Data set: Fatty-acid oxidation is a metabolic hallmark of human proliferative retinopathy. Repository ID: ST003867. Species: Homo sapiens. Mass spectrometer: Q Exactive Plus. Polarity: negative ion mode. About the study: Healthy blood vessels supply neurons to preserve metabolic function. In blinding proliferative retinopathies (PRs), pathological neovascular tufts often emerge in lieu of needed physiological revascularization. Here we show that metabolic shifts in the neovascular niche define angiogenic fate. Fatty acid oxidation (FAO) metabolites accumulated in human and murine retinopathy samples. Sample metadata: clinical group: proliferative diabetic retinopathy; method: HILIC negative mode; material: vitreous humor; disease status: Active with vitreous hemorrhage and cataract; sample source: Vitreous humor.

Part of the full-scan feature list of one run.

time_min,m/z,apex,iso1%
3.89,143.032,1.1e6,-
3.89,157.012,1.0e6,-
3.89,215.054,8.1e5,-
3.89,422.937,3.1e5,-
3.89,571.350,3.0e5,-
3.89,501.300,2.2e5,-
3.89,322.968,1.8e5,-
3.89,394.990,1.8e5,-
3.89,528.985,1.6e5,-
3.89,156.965,1.4e5,-
3.89,216.049,1.0e6,-
3.89,555.356,9.0e5,35
3.89,282.976,6.7e5,-
3.89,310.989,5.9e5,-
3.89,529.338,5.9e5,31
3.89,129.017,5.8e5,-
3.89,567.356,4.0e5,-
3.89,174.002,3.6e5,-
3.89,256.532,3.6e5,-
3.89,169.989,3.3e5,-
3.89,502.944,2.7e5,-
3.89,584.382,2.5e5,-
3.89,102.957,2.3e5,-
3.89,581.371,2.0e5,-
3.89,512.312,1.9e5,-
3.89,370.945,1.9e5,-
3.89,111.006,1.8e5,-
3.89,341.000,1.7e5,-
3.89,212.021,1.7e5,-
3.90,315.112,1.9e6,-
3.90,93.034,1.8e6,-
3.90,515.323,1.6e6,21
3.90,313.052,7.3e5,-
3.90,524.312,5.6e5,-
3.90,498.297,4.9e5,29
3.90,557.335,4.5e5,-
3.90,269.088,3.7e5,-
3.90,583.350,3.7e5,-
3.90,266.076,3.4e5,-
3.90,540.307,3.0e5,-
3.90,286.945,2.9e5,-
3.90,116.072,2.4e5,-
3.90,522.296,2.3e5,-
3.90,472.281,2.3e5,-
3.90,163.991,2.3e5,-
3.90,296.927,1.7e5,-
3.90,558.366,1.4e5,-
3.90,504.940,1.4e5,-
3.90,338.938,7.8e5,-
3.90,256.934,6.7e5,-
3.90,161.994,5.6e5,-
3.90,340.935,4.9e5,-
3.90,165.042,4.5e5,-
3.90,604.896,2.8e5,-
3.90,450.951,1.8e5,-
3.91,148.991,4.9e5,-
3.91,258.931,4.4e5,-
3.91,228.986,3.9e5,-
3.91,368.948,3.7e5,-
3.91,314.893,4.3e5,-
3.91,88.040,4.0e5,-
3.91,292.845,3.6e5,-
3.91,176.928,3.3e5,-
3.91,232.890,2.6e5,-
3.91,344.904,2.4e5,-
3.91,258.997,2.1e5,-
3.91,141.001,1.8e5,-
3.91,122.249,1.7e5,-
3.91,250.835,1.6e5,-
3.91,130.051,8.4e5,-
3.91,316.890,4.0e5,-
3.91,234.887,3.5e5,-
3.91,174.931,3.3e5,-
3.91,262.900,2.6e5,-
3.91,288.942,1.9e5,-
3.91,398.893,1.8e5,-
3.91,288.986,1.6e5,-
3.91,396.896,1.6e5,-
3.92,159.030,3.5e5,-
3.92,147.066,2.6e5,-
3.92,346.901,2.1e5,-
3.92,160.999,1.5e5,-
3.92,133.051,1.2e6,-
3.92,210.088,1.1e6,-
3.92,177.023,8.9e5,-
3.92,195.811,5.5e5,-
3.92,136.892,4.6e5,-
3.92,290.848,3.2e5,-
3.92,174.077,2.9e5,-
3.92,187.061,1.7e5,-
3.92,219.845,1.4e5,-
3.93,134.895,1.4e6,-
3.93,168.078,5.9e5,-
3.93,204.942,5.0e5,-
3.93,163.061,3.6e5,-
3.93,320.859,2.9e5,-
3.93,294.843,2.8e5,-
3.93,212.065,2.8e5,-
3.93,346.160,2.5e5,-
3.93,231.099,2.3e5,-
3.93,172.062,2.2e5,-
3.93,208.062,2.1e5,-
3.93,165.023,2.1e5,-
3.93,214.082,2.1e5,-
3.93,335.079,1.9e5,-
3.93,162.023,1.8e5,-
3.93,242.176,1.5e5,-
3.93,212.002,1.5e6,6
3.93,205.017,4.9e5,-
3.93,322.856,3.4e5,-
3.93,202.072,3.3e5,-
3.93,500.635,3.2e5,-
3.93,562.590,2.8e5,-
3.93,506.627,2.2e5,-
3.93,98.025,2.0e5,-
3.93,191.093,1.9e5,-
3.94,144.067,1.2e6,-
3.94,204.088,7.9e5,-
3.94,384.719,5.6e5,-
3.94,74.025,5.6e5,-
3.94,132.997,4.6e5,-
3.94,560.593,3.3e5,-
3.94,274.792,2.2e5,-
3.94,192.959,2.1e5,-
3.94,210.060,1.7e5,-
3.94,197.808,7.0e5,-
3.94,264.897,3.6e5,-
3.94,138.875,2.1e5,-
3.94,203.020,2.0e5,-
3.94,216.036,1.7e5,-
3.94,254.080,5.1e5,-
3.94,199.805,3.4e5,-
3.94,388.713,2.8e5,-
3.94,440.680,2.2e5,-
3.94,247.014,1.5e5,-
3.95,468.327,9.5e5,-
3.95,504.630,3.3e5,-
3.95,117.056,2.7e5,-
3.95,256.077,2.1e5,-
3.95,564.586,1.7e5,-
3.95,149.983,1.6e5,-
3.95,173.957,1.6e5,-
3.95,163.025,1.6e5,-
3.95,324.763,6.6e5,-
3.95,386.716,4.8e5,-
3.95,330.754,4.4e5,-
3.95,211.931,4.0e5,-
3.95,206.939,3.3e5,-
3.95,212.929,2.5e5,-
3.95,125.001,2.3e5,-
3.95,236.010,1.7e5,-
3.96,209.057,1.5e6,-
3.96,444.674,5.4e5,-
3.96,502.633,4.7e5,-
3.96,222.950,4.0e5,-
3.96,446.671,3.5e5,-
3.96,209.081,2.0e5,-
3.96,224.947,1.7e5,-
3.96,126.020,1.6e6,-
3.96,212.839,1.5e6,-
3.96,144.030,1.5e6,-
3.96,326.760,1.2e6,-
3.96,328.757,9.2e5,-
3.96,558.596,2.7e5,-
3.96,274.792,2.1e5,-
3.97,272.795,1.1e6,-
3.97,442.677,5.3e5,-
3.97,214.836,3.1e5,-
3.97,469.331,2.5e5,-
3.97,235.028,1.8e6,-
3.97,134.061,1.4e6,-
3.97,87.009,1.4e6,-
3.97,71.014,4.6e5,-
3.97,270.975,4.4e5,-
3.97,303.072,4.4e5,-
3.97,262.945,3.9e5,-
3.97,666.980,2.2e5,-
3.97,403.198,2.0e5,-
3.97,83.657,1.8e5,-
3.98,382.721,2.4e5,-
3.98,296.034,2.4e5,-
3.98,85.361,2.4e5,-
3.98,337.096,2.3e5,-
3.99,295.030,1.8e6,-
3.99,116.035,1.2e6,-
3.99,193.018,4.7e5,-
3.99,161.046,2.6e5,-
3.99,146.046,1.7e6,-
3.99,168.030,3.7e5,-
3.99,99.009,3.1e5,-
3.99,210.974,2.5e5,-
3.99,309.082,2.2e5,-
3.99,255.233,2.2e5,-
3.99,75.834,1.5e5,-
4.00,143.035,4.9e5,-
4.00,263.845,3.0e5,-
4.00,156.878,2.7e5,-
4.00,100.040,2.4e5,-
4.00,82.030,1.2e6,-
4.00,158.046,9.1e5,-
4.00,415.074,4.7e5,-
4.00,174.077,4.7e5,-
4.00,83.014,3.0e5,-
4.00,204.981,2.9e5,-
4.00,264.022,2.6e5,-
4.00,190.072,2.5e5,-
4.00,150.023,1.7e5,-
4.01,195.033,1.1e6,-
4.01,385.126,3.4e5,-
4.01,256.893,2.3e5,-
4.01,251.023,2.2e5,-
4.01,429.089,1.7e5,-
4.01,200.556,1.7e5,-
4.01,244.762,1.7e5,-
4.01,345.156,1.2e6,-
4.01,376.967,8.9e5,-
4.01,227.968,5.7e5,16
4.01,174.017,5.0e5,-
4.01,228.965,3.9e5,-
4.01,306.943,3.5e5,-
4.01,115.021,2.7e5,-
4.01,206.935,2.5e5,-
4.01,236.572,2.4e5,-
4.01,184.968,1.6e5,-
4.01,216.088,2.2e5,-
4.01,322.957,2.1e5,-
4.01,163.007,2.1e5,-
4.01,472.900,1.6e5,-
4.01,188.363,1.4e5,-
4.02,341.001,1.2e6,14
4.02,286.935,7.5e5,-
4.02,305.945,5.6e5,-
4.02,147.030,3.2e5,-
4.02,149.991,3.0e5,-
4.02,130.981,2.8e5,-
4.02,173.057,2.3e5,-
4.02,111.009,2.2e5,-
4.02,358.957,1.5e5,-
4.02,146.046,1.9e6,-
4.02,292.892,6.4e5,-
4.02,310.902,6.3e5,-
4.02,240.984,5.3e5,-
4.02,318.962,4.9e5,21
4.02,99.227,2.7e5,-
4.02,313.891,2.2e5,-
4.02,418.978,2.1e5,-
4.02,147.928,1.6e5,-
4.02,316.849,1.5e5,-
4.03,133.051,1.7e6,-
4.03,364.913,1.6e6,-
4.03,198.935,5.1e5,-
4.03,87.210,2.8e5,-
4.03,311.894,1.9e5,-
4.03,205.887,4.8e5,-
4.03,366.910,2.7e5,-
4.03,203.067,2.7e5,-
4.03,90.896,2.7e5,-
4.03,377.968,1.8e5,-
4.04,70.946,8.6e5,-
4.04,123.949,3.9e5,-
4.04,365.912,3.1e5,-
4.04,207.884,2.5e5,-
4.04,106.923,2.0e5,-
4.04,378.929,1.9e5,-
4.04,293.891,1.7e5,-
4.05,187.073,1.5e6,9
4.05,140.976,1.4e6,-
4.05,87.973,8.2e5,-
4.05,193.979,5.7e5,-
4.05,144.970,4.3e5,-
4.05,202.929,3.8e5,-
4.05,203.890,3.7e5,-
4.05,130.902,3.1e5,-
4.05,253.935,2.5e5,-
4.05,258.890,2.1e5,-
4.05,370.869,1.9e5,-
4.05,261.849,1.5e5,-
4.05,200.932,6.6e5,-
4.05,300.040,4.7e5,-
4.05,125.946,4.1e5,-
4.05,108.920,1.8e5,-
4.05,248.979,1.7e5,-
4.05,251.938,1.5e5,-
4.05,245.078,2.9e5,-
4.05,90.993,2.1e5,-
4.05,303.980,1.4e5,-
4.06,142.973,1.3e6,-
4.06,195.976,8.3e5,-
4.06,74.940,2.2e5,-
4.06,361.938,1.9e5,-
4.07,197.973,3.8e5,-
4.07,359.941,1.4e5,-
4.07,72.943,9.4e5,-
4.07,89.970,6.1e5,-
4.07,128.905,4.0e5,-
4.07,145.062,2.6e5,-
4.08,154.881,1.9e6,-
4.08,169.062,2.5e5,-
4.08,306.938,1.5e5,-
4.08,127.943,1.5e5,-
4.08,90.028,1.2e6,-
4.08,103.040,6.8e5,-
4.08,233.924,4.4e5,14
4.08,155.947,2.0e5,-
4.08,186.974,1.0e6,-
4.08,268.901,5.1e5,-
4.08,246.940,3.3e5,-
4.08,470.257,2.8e5,-
4.08,292.946,2.6e5,-
4.08,310.912,2.0e5,-
4.08,276.932,1.7e5,-
4.09,128.892,1.1e6,-
4.09,134.054,1.6e5,-
4.09,336.899,1.4e5,-
4.10,217.083,1.7e6,11
4.10,214.969,7.1e5,-
4.10,330.919,3.6e5,-
4.10,258.921,3.6e5,-
4.10,418.226,1.6e5,-
4.10,130.889,1.1e6,15
4.10,250.945,8.8e5,-
4.10,173.958,6.2e5,-
4.10,190.924,6.2e5,-
4.10,174.955,4.4e5,-
4.10,312.909,3.5e5,-
4.10,144.870,3.3e5,-
4.10,234.921,3.2e5,-
4.10,444.242,3.1e5,-
4.10,152.996,2.7e5,-
4.10,270.898,2.4e5,-
4.10,192.921,2.3e5,-
4.10,150.049,2.2e5,-
4.10,168.963,1.8e5,-
4.11,463.265,1.7e5,-
4.11,117.056,1.6e5,-
4.11,332.916,1.6e5,-
4.11,146.867,2.9e5,-
4.11,198.954,2.3e5,-
4.11,503.279,1.6e5,-
4.12,185.057,2.5e5,-
4.12,84.045,1.9e5,-
4.12,74.025,5.9e5,-
4.12,252.942,3.9e5,-
4.12,148.864,1.5e5,-
4.12,137.413,1.4e5,-
4.13,130.889,1.2e6,-
4.13,163.061,1.2e6,-
4.13,128.892,1.1e6,16
4.13,132.886,5.7e5,-
4.13,141.010,4.5e5,-
4.13,325.019,4.4e5,-
4.13,339.034,2.9e5,-
4.13,361.151,2.0e5,-
4.13,147.066,4.1e5,-
4.13,92.931,3.9e5,-
4.13,80.965,3.0e5,-
4.13,327.015,1.9e5,-
4.14,116.072,4.7e5,-
4.14,248.040,4.4e5,-
4.14,560.593,1.7e5,-
4.14,259.041,1.4e5,-
4.14,229.030,1.4e5,-
4.14,129.019,1.9e6,-
4.14,263.054,8.0e5,-
4.14,211.931,7.8e5,18
4.14,130.957,2.8e5,-
4.14,562.590,1.7e5,-
4.15,288.909,1.1e6,-
4.15,222.950,6.8e5,-
4.15,212.928,5.9e5,-
4.15,192.959,2.8e5,-
4.15,127.001,1.7e6,-
4.15,248.044,9.2e5,-
4.15,287.911,4.0e5,-
4.15,98.025,3.1e5,-
4.15,224.947,3.0e5,-
4.15,364.890,2.1e5,-
4.15,289.909,1.7e5,-
4.15,217.102,1.6e5,-
4.15,232.083,1.6e5,-
4.15,300.928,1.5e5,-
4.15,100.497,2.0e5,-
4.15,388.713,2.0e5,-
4.15,500.635,1.9e5,-
4.15,504.630,1.7e5,-
4.15,262.060,1.4e5,-
4.16,173.093,4.0e5,-
4.16,164.836,2.6e5,-
4.16,130.996,2.1e5,-
4.16,159.030,1.4e5,-
4.16,216.099,1.8e6,-
4.16,134.895,1.7e6,-
4.16,173.009,1.2e6,4
4.16,160.062,1.2e6,11
4.16,267.110,5.7e5,14
4.16,147.030,3.9e5,-
4.16,161.046,2.8e5,-
4.16,71.014,2.6e5,-
4.16,250.037,2.2e5,-
4.16,204.088,2.1e5,-
